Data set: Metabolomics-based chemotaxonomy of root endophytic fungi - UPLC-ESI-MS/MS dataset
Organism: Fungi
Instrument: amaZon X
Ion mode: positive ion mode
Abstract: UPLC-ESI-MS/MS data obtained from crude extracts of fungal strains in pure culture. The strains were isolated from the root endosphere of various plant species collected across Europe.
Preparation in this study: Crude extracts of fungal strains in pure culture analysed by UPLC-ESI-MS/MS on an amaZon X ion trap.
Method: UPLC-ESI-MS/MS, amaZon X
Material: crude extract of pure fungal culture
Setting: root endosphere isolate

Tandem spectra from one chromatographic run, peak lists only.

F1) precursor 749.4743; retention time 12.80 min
strong (>30%): 749.476
medium (5-30%): 341.111 407.009 481.142 709.253 729.432 730.376 731.320 732.382 747.482

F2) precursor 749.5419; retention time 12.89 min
strong (>30%): 709.301
medium (5-30%): 341.098 466.121 473.134 713.394 729.608 730.468 731.394 732.478 747.413

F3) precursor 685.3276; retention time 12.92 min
strong (>30%): 666.622 667.571
medium (5-30%): 648.574 649.502 668.614
weak (<5%): 282.214

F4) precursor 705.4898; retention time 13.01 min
strong (>30%): 406.149 450.131
medium (5-30%): 377.100 378.042 407.181 425.042 451.127 565.332 579.220 688.537

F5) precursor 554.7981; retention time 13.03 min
strong (>30%): 270.202 283.182 296.225 298.161 311.147
medium (5-30%): 271.240 288.240 297.135 312.086 508.108

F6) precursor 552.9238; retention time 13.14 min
strong (>30%): 296.150
medium (5-30%): 282.133 297.184 300.139 534.358
weak (<5%): 270.217 283.142 298.077 516.239 535.424

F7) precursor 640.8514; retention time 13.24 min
strong (>30%): 283.135
medium (5-30%): 254.959 284.083 285.064 343.928 428.272 546.461 594.401 622.521 623.302

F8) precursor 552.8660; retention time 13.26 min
strong (>30%): 270.179 283.099 296.121 300.155
medium (5-30%): 297.076 298.169 311.182 493.210 504.084 536.241

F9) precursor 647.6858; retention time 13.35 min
strong (>30%): 366.966 384.990 441.004 591.324
medium (5-30%): 346.908 442.070 506.260 507.234 589.231 590.271

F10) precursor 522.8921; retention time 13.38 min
strong (>30%): 270.166 298.229
medium (5-30%): 271.111 299.149
weak (<5%): 268.064 296.181

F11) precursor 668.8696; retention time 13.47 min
strong (>30%): 283.148 311.151
medium (5-30%): 284.116 312.123
weak (<5%): 257.024 301.116 467.178 565.309 633.379 651.396

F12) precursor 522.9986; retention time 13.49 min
strong (>30%): 270.104 298.182
medium (5-30%): 271.319 298.359 299.180 300.178 326.209 444.053 484.959 505.116

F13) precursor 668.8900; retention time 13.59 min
strong (>30%): 283.159 311.183 626.247
medium (5-30%): 246.991 284.022 299.084 312.023 508.178 648.960 649.343

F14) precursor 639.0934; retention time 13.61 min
strong (>30%): 283.106 311.177 312.114 341.002 377.161 637.544
medium (5-30%): 248.022 579.403 592.261 619.992

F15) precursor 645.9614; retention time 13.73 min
strong (>30%): 234.866 302.178 318.116 331.959 389.084 440.990 515.084 521.366 562.996 565.262

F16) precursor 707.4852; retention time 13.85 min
strong (>30%): 379.048 567.332 568.343 607.331 663.376 705.527
medium (5-30%): 350.998 625.237 626.071 705.302

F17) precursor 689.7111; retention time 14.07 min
strong (>30%): 241.178 335.928 353.991 405.076 549.105 559.211 571.772 606.303 607.277 674.523

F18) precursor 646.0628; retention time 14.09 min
strong (>30%): 366.984
medium (5-30%): 227.021 455.115 507.249 508.219 564.236 589.152 601.293 627.344 629.378

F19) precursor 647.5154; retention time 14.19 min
strong (>30%): 366.911 422.986 645.387
medium (5-30%): 208.959 302.959 389.148 440.928 475.167 489.124 566.054

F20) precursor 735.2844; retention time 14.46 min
strong (>30%): 501.164 502.241 652.509 654.327 655.452 716.496 717.352 733.689
medium (5-30%): 503.233 653.439

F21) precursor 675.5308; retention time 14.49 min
strong (>30%): 284.960 324.127 388.973 418.983 493.178 561.380 593.231 594.773 629.369 673.583

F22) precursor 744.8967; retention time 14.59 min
strong (>30%): 663.371 664.370
medium (5-30%): 607.315 665.412
weak (<5%): 608.314 609.391 741.561 743.340

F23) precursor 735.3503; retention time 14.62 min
strong (>30%): 653.309 654.320
medium (5-30%): 520.070 655.204 655.391 733.475
weak (<5%): 502.029 533.148 686.241 715.566

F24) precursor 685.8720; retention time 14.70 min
strong (>30%): 402.088 405.100 515.133 532.022 551.343 601.303 641.185 653.397 667.399 683.349

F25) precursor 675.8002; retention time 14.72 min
strong (>30%): 418.966 541.215
medium (5-30%): 256.960 262.953 282.053 391.011 392.023 419.960 535.024 542.145

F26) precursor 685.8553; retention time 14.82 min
strong (>30%): 388.147 408.867 430.929 444.209 474.116 505.209 544.303 603.178 627.397 640.241

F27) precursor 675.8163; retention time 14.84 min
strong (>30%): 336.985 374.928 396.012 396.246 398.991 489.397 541.128 591.584 604.272 656.428

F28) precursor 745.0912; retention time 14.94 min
strong (>30%): 663.345 664.406
medium (5-30%): 607.184 665.397
weak (<5%): 608.102 668.491 699.522 724.585 741.515 743.286

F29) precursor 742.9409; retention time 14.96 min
strong (>30%): 663.346 664.341
medium (5-30%): 607.314 608.246 665.286
weak (<5%): 462.991 609.282 664.562 665.744 741.366

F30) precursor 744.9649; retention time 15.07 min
strong (>30%): 663.310 664.388
medium (5-30%): 458.959 463.095 607.173 615.678 661.119 665.379 728.504 743.442

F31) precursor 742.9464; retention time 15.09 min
strong (>30%): 663.346 664.314
medium (5-30%): 607.329 608.214 609.295 665.280
weak (<5%): 597.210 656.305 662.739 663.903

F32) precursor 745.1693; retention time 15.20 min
strong (>30%): 664.375
medium (5-30%): 323.086 489.131 536.490 608.290 663.176 663.483 665.396 687.428 743.573

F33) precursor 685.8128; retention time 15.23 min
strong (>30%): 318.897 377.022 395.209 431.272 527.241 613.303 615.209 641.273 642.147 666.742

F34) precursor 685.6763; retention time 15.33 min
strong (>30%): 501.373 502.133 518.210 617.390 618.500 619.334 621.306 624.460 639.295
medium (5-30%): 668.466

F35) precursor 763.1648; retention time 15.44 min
strong (>30%): 529.210 530.251 547.183 548.202 681.091 681.432 682.333
medium (5-30%): 413.181 561.166 683.171

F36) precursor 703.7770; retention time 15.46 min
strong (>30%): 388.958 389.956 419.003 421.077 422.022 445.959 540.805 569.269 672.508 673.334

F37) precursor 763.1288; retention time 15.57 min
strong (>30%): 505.188 506.103 573.382 647.522 682.198
medium (5-30%): 549.056 578.209 588.272 704.271 744.359

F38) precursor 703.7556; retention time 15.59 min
strong (>30%): 290.897 446.137 468.084 529.241 562.210 563.210 633.366 642.553 652.584 672.428

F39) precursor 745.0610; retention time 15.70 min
strong (>30%): 664.311 665.221 743.437
medium (5-30%): 335.022 463.134 467.022 644.491 663.309 664.415 665.616

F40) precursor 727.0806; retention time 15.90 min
strong (>30%): 681.410 682.314
medium (5-30%): 381.053 387.084 391.054 446.928 499.303 621.272 680.823 725.463

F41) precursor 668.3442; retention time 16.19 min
strong (>30%): 587.311 588.382
medium (5-30%): 586.332
weak (<5%): 283.277 590.492

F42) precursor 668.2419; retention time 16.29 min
strong (>30%): 586.267 587.305 588.319
medium (5-30%): 300.116 497.084 585.365 586.395 624.462 649.740 653.334

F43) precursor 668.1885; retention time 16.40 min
strong (>30%): 282.149 494.366 587.453 588.585 649.368
medium (5-30%): 198.834 386.928 419.116 433.084 589.209
